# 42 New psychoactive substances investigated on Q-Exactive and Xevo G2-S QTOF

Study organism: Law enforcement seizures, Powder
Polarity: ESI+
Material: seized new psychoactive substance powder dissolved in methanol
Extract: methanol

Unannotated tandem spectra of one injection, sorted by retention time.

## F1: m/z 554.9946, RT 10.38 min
mz_array = { 554.995,524.948,230.984,228.986,552.994,526.943,282.995,198.978,266.981,280.995,525.958,268.978,508.960,522.956,243.958,200.975,295.014,230.951,299.025,284.000,122.074,241.960 };
intensity_array = { 100,35,24,18,15,14,11,10,9,9,9,8,8,7,5,4,4,4,4,4,3,3 };

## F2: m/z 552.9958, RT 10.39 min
mz_array = { 552.997,524.948,522.951,228.986,523.964,266.977,280.997,230.987,297.028,295.012,241.961,282.004,198.978,508.964,311.042,282.992,278.009,296.019,506.958,284.001,243.958,150.069 };
intensity_array = { 100,57,38,21,13,11,10,9,9,8,8,7,7,7,6,4,3,3,3,3,3,3 };

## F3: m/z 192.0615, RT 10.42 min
mz_array = { 128.019,146.030,100.025,129.020,110.009,130.018,151.035,86.993,105.004,82.014,118.035,59.050,147.031,68.984,148.029,112.008 };
intensity_array = { 100,22,16,14,12,11,10,7,7,6,5,4,3,3,2,2 };

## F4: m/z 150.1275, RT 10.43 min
mz_array = { 150.128,128.019,89.060,100.025,146.030,105.004,118.037,86.994,134.061,110.009,82.015,148.114,129.022,68.983,59.050,135.106,123.015,86.989 };
intensity_array = { 100,57,26,22,13,12,9,7,7,6,5,5,5,2,2,1,1,1 };

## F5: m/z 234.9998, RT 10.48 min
mz_array = { 170.958,194.097,152.947,101.061,217.110,192.084,172.980,230.869 };
intensity_array = { 100,80,51,39,16,14,10,7 };

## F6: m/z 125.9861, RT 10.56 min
mz_array = { 124.087,124.078,84.961,124.041,109.077,83.062,96.969 };
intensity_array = { 100,13,4,3,3,3,2 };

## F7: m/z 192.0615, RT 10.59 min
mz_array = { 128.019,146.030,100.025,129.022,110.010,130.017,151.035,86.994,105.004,82.015,118.035,59.050,147.031,68.984,152.037,148.029 };
intensity_array = { 100,24,17,16,12,11,11,8,8,6,5,4,4,3,2,2 };

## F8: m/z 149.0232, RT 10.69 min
mz_array = { 123.965,128.019,64.928,100.025,146.981,89.060,146.030,149.025,105.005,118.037,86.994,82.015,124.969,110.010,105.955,135.106,134.061,82.939,73.066,123.015 };
intensity_array = { 100,42,22,19,13,11,9,8,7,7,6,5,5,3,3,3,3,2,2,2 };

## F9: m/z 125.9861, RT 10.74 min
mz_array = { 124.087,124.078,109.077,124.041,84.961,81.071,117.138 };
intensity_array = { 100,14,4,3,3,3,2 };

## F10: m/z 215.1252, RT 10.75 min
mz_array = { 215.125,84.961,88.077,92.951,213.149,173.083,143.998,88.954,139.930,111.045,201.770 };
intensity_array = { 100,28,21,11,9,8,8,6,6,6,5 };

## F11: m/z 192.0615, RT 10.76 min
mz_array = { 128.019,146.030,100.025,129.022,130.019,110.010,151.035,105.004,86.994,82.014,118.035,147.033,59.050,148.029,68.984,101.027 };
intensity_array = { 100,22,16,15,13,12,11,8,7,6,6,4,4,3,2,2 };

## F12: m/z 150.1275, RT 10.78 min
mz_array = { 150.128,128.019,100.026,89.060,146.032,105.004,118.035,86.994,82.015,110.010,129.022,134.062,148.114,68.984,135.106,123.015,110.003,101.026,107.087,134.098 };
intensity_array = { 100,49,26,25,15,12,9,8,7,6,5,5,5,4,4,3,2,1,1,1 };

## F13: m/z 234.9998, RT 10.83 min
mz_array = { 170.958,194.096,152.949,101.061,192.082,193.976,77.971,180.934,56.017,216.263,166.948 };
intensity_array = { 100,84,48,31,10,9,7,7,7,7,7 };

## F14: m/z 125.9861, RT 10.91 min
mz_array = { 124.087,124.078,84.961,83.062,124.041,81.071 };
intensity_array = { 100,15,3,3,3,2 };

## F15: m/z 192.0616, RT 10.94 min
mz_array = { 128.019,146.030,129.022,100.025,110.010,130.018,151.035,86.994,105.005,82.015,118.035,59.050,147.033,68.984,148.029,101.027,111.011 };
intensity_array = { 100,23,15,15,15,11,11,7,7,6,5,4,4,3,3,2,2 };

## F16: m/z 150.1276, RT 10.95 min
mz_array = { 150.128,128.019,89.060,100.025,146.030,105.004,118.037,86.994,134.060,82.015,110.010,135.106,148.114,129.022,68.983,123.015,123.042 };
intensity_array = { 100,38,21,19,11,8,8,8,6,5,4,4,4,3,2,1,1 };

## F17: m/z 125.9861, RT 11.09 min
mz_array = { 124.087,83.062 };
intensity_array = { 100,3 };

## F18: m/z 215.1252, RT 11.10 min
mz_array = { 215.125,181.125,92.951,173.081,88.077,213.146,84.961,174.053,74.098,131.128 };
intensity_array = { 100,11,9,8,7,7,5,5,5,4 };

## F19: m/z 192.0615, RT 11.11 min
mz_array = { 128.019,100.025,146.030,129.021,105.004,86.994,151.035,130.017,110.010,82.014,118.035,59.050,147.031,68.984,101.027,102.023,148.029,123.015 };
intensity_array = { 100,22,20,14,11,11,11,11,11,8,6,5,4,4,3,2,2,2 };

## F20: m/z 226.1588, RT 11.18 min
mz_array = { 90.977,226.159,117.980,161.972,158.966,116.973,95.087,109.103,100.113,81.071,84.961,119.977,67.055,55.055,117.974,69.071,146.126 };
intensity_array = { 100,61,14,9,7,4,4,3,3,3,3,3,3,2,2,2,2 };

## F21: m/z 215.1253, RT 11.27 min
mz_array = { 215.126,88.077,58.907,94.007,131.101,109.073 };
intensity_array = { 100,12,5,5,5,5 };

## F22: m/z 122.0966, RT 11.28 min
mz_array = { 122.097 };
intensity_array = { 100 };

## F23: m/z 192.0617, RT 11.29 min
mz_array = { 128.019,100.025,146.030,129.022,151.035,110.009,130.019,105.004,82.014,86.994,59.050,118.035,68.983,148.029 };
intensity_array = { 100,26,24,15,14,13,11,10,10,10,7,6,6,3 };

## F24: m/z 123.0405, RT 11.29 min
mz_array = { 83.061,92.118,79.056 };
intensity_array = { 100,63,52 };

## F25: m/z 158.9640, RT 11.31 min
mz_array = { 90.977,72.081,92.117,114.092,116.108,72.045,98.098,81.018,74.056 };
intensity_array = { 100,30,10,5,5,5,4,4,4 };

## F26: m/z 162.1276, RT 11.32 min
mz_array = { 162.128,100.026,146.085,118.037,82.015,122.098,105.037 };
intensity_array = { 100,14,11,7,6,3,3 };

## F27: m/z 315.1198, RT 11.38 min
mz_array = { 315.120,92.116,97.103,313.237,81.071,95.050,69.071,109.103,95.087,266.297,71.087,89.016,157.957,99.044 };
intensity_array = { 100,24,10,10,9,9,9,7,7,6,6,6,6,6 };

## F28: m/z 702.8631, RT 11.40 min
mz_array = { 90.977,226.951,158.964,362.935,294.941,416.153,94.970,85.951,348.361,60.957 };
intensity_array = { 100,57,46,21,7,6,5,5,5,5 };

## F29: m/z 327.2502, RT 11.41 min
mz_array = { 98.985,327.250,268.096,285.098,95.050,84.037,54.064 };
intensity_array = { 100,50,22,9,9,6,4 };

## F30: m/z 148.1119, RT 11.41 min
mz_array = { 123.965,148.112,64.928,105.955,124.969,82.939 };
intensity_array = { 100,31,22,6,3,2 };

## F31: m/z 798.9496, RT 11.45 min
mz_array = { 798.951,768.905,230.984,796.952,244.963,228.986,200.974,766.906,242.965,243.959,769.910,510.932,198.976,767.910,122.073,241.957,150.068,738.856,228.932,540.976,512.929,524.948 };
intensity_array = { 100,40,35,30,25,24,18,17,17,15,14,12,12,12,11,11,10,9,8,8,7,7 };

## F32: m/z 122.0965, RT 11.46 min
mz_array = { 122.097 };
intensity_array = { 100 };

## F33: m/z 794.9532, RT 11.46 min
mz_array = { 794.953,766.904,764.907,228.986,242.965,736.858,765.910,508.934,241.957,734.861,538.977,198.975,522.947,510.928,230.984,750.908,540.979,524.947,536.964,780.922,748.906,244.963 };
intensity_array = { 100,62,40,20,15,15,12,10,10,9,9,8,6,5,5,5,4,4,4,4,3,3 };

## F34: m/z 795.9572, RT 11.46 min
mz_array = { 766.905,795.957,736.858,764.908,228.986,767.908,242.965,765.910,510.929,538.973,508.933,241.957,230.984,540.979,750.910,198.975,522.944,780.921,734.863,524.947,244.963,256.981 };
intensity_array = { 100,29,26,26,25,19,19,10,10,10,9,9,9,8,8,7,7,7,7,7,6,4 };

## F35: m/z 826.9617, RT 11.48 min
mz_array = { 258.997,260.994,826.963,554.999,260.003,92.116,228.987,198.978,230.986,242.967,253.906,141.945,513.255,150.069,90.978,127.050,83.988 };
intensity_array = { 100,71,32,11,10,9,8,8,7,6,5,4,4,4,4,4,4 };

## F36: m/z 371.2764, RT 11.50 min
mz_array = { 371.276,332.221,92.118,155.955,190.173,145.051,66.944 };
intensity_array = { 100,23,19,3,3,3,3 };

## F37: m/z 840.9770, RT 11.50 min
mz_array = { 840.979,242.965,244.963,90.977,838.995,228.989,812.945,811.955,230.988,226.954,810.936,158.965,198.978,243.972,150.068,200.975,510.934,78.048,108.058,280.994,561.807,566.990 };
intensity_array = { 100,85,50,17,11,10,10,9,9,7,6,5,4,4,4,3,3,3,3,3,3,3 };

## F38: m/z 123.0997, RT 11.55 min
mz_array = { 123.101,83.061,92.118 };
intensity_array = { 100,17,7 };

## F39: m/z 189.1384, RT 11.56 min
mz_array = { 189.139,149.023,123.966,92.117,160.101,146.981,187.128,147.092,95.133 };
intensity_array = { 100,39,28,7,6,5,5,5,4 };

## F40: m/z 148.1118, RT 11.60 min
mz_array = { 123.965,148.112,64.928,105.954,135.104,124.968 };
intensity_array = { 100,33,21,6,3,3 };

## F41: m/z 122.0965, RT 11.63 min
mz_array = { 122.097 };
intensity_array = { 100 };

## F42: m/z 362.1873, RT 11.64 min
mz_array = { 90.977,147.080,158.966,226.952,151.097,89.060,148.085,197.192,119.087,358.788,74.098,81.079,211.090,177.951,76.943 };
intensity_array = { 100,91,36,26,21,17,6,4,3,3,3,2,2,2,2 };

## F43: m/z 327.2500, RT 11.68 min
mz_array = { 327.251,98.986,325.325,95.050,293.216,325.238,297.979,280.957,278.901,294.756,84.881,110.079,69.071 };
intensity_array = { 100,59,6,5,5,5,4,4,4,4,4,3,3 };

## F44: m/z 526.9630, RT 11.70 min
mz_array = { 526.964,328.995,326.997,202.074,242.965,244.963,328.001,89.060,267.966,265.968,524.965,248.080,329.999,496.916,161.062,133.086,313.973,311.979,187.053,327.208,255.983,201.069 };
intensity_array = { 100,95,85,33,30,26,17,16,16,15,14,11,10,10,10,10,9,9,8,8,8,8 };

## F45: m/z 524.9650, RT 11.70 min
mz_array = { 326.997,524.965,328.996,242.965,202.074,265.968,244.964,496.917,89.060,311.973,248.079,328.001,184.891,327.207,161.062,201.069,187.052,133.087,282.004,494.927,296.956,253.985 };
intensity_array = { 100,48,39,29,21,17,14,10,10,10,9,8,8,8,7,6,6,6,6,5,5,5 };

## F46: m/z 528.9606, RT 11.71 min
mz_array = { 328.995,528.961,244.963,89.061,327.002,526.975,133.088,202.077,267.971,327.207,242.968,201.067,248.083,90.978,161.061,330.004,129.989,328.208,111.118,69.924,59.050,91.114 };
intensity_array = { 100,54,47,34,29,25,22,21,12,10,9,9,8,8,7,7,6,6,5,5,4,4 };

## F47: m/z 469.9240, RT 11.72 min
mz_array = { 129.988,90.977,265.962,89.060,239.149,133.088,158.964,226.955,197.977,92.118,128.955,240.157,283.179,198.960,266.131,441.419,128.140,85.999 };
intensity_array = { 100,68,66,59,45,36,28,25,20,6,5,4,4,4,4,4,4,3 };

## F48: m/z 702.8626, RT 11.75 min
mz_array = { 90.977,226.952,158.964,362.933,430.921,652.217,320.725,421.090,59.987 };
intensity_array = { 100,88,52,25,10,6,5,5,4 };

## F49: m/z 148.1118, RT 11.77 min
mz_array = { 123.965,148.112,64.928,105.955,135.106,124.969 };
intensity_array = { 100,36,19,7,4,3 };

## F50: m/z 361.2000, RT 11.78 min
mz_array = { 90.977,158.964,226.952,197.081,184.892 };
intensity_array = { 100,33,23,11,4 };

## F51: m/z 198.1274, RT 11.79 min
mz_array = { 90.977,198.128,74.097,100.076,62.983,129.989,83.087 };
intensity_array = { 100,93,24,9,8,6,3 };

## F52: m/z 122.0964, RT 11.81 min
mz_array = { 122.097,83.061 };
intensity_array = { 100,1 };

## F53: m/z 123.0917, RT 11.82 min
mz_array = { 123.093,83.061 };
intensity_array = { 100,22 };

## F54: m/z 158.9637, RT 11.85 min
mz_array = { 90.977,72.082,113.108,114.093,98.098 };
intensity_array = { 100,19,5,3,3 };

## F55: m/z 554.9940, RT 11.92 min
mz_array = { 554.996,415.048,413.050,443.043,444.058,429.035,427.037,442.057,89.061,133.088,497.403,396.991,553.003,385.004,327.202,92.117,190.088,90.978,398.985,492.925,441.051,189.080 };
intensity_array = { 100,48,44,37,32,28,26,25,23,23,20,20,17,14,14,12,11,11,11,10,10,10 };

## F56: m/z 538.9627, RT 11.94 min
mz_array = { 538.964,279.966,277.968,313.000,311.008,187.063,148.052,240.968,227.960,225.963,238.970,267.980,508.917,129.988,228.968,340.996,536.967,278.973,226.973,294.995,338.997,90.977 };
intensity_array = { 100,65,54,39,34,26,25,17,16,16,15,14,13,12,12,12,12,11,10,9,9,9 };

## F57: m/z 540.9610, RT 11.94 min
mz_array = { 540.962,279.967,313.001,538.964,187.063,277.969,340.995,227.960,267.979,240.969,148.052,228.969,280.971,89.060,294.991,510.925,241.979,264.947,311.008,244.967,327.207,133.088 };
intensity_array = { 100,98,62,54,32,31,26,25,25,23,22,20,20,17,14,12,12,12,11,11,11,10 };

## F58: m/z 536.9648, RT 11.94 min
mz_array = { 277.968,536.966,311.002,279.966,187.063,313.000,225.962,129.988,148.052,238.971,338.998,265.987,226.973,90.977,508.914,340.996,278.974,292.992,262.950,267.983,227.964,265.964 };
intensity_array = { 100,82,59,43,30,28,27,26,25,24,19,19,18,17,14,13,12,12,10,10,9,9 };

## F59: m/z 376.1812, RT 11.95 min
mz_array = { 251.119,213.106,297.240,145.042,177.048,252.127,69.071,163.051,233.112,129.989,231.116,214.109,170.061,277.165,247.916,255.732,165.068,92.116,110.886 };
intensity_array = { 100,36,34,24,20,18,14,7,7,6,5,4,4,3,3,3,3,3,3 };

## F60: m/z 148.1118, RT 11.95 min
mz_array = { 123.965,148.112,64.928,105.955,135.106 };
intensity_array = { 100,51,20,6,4 };
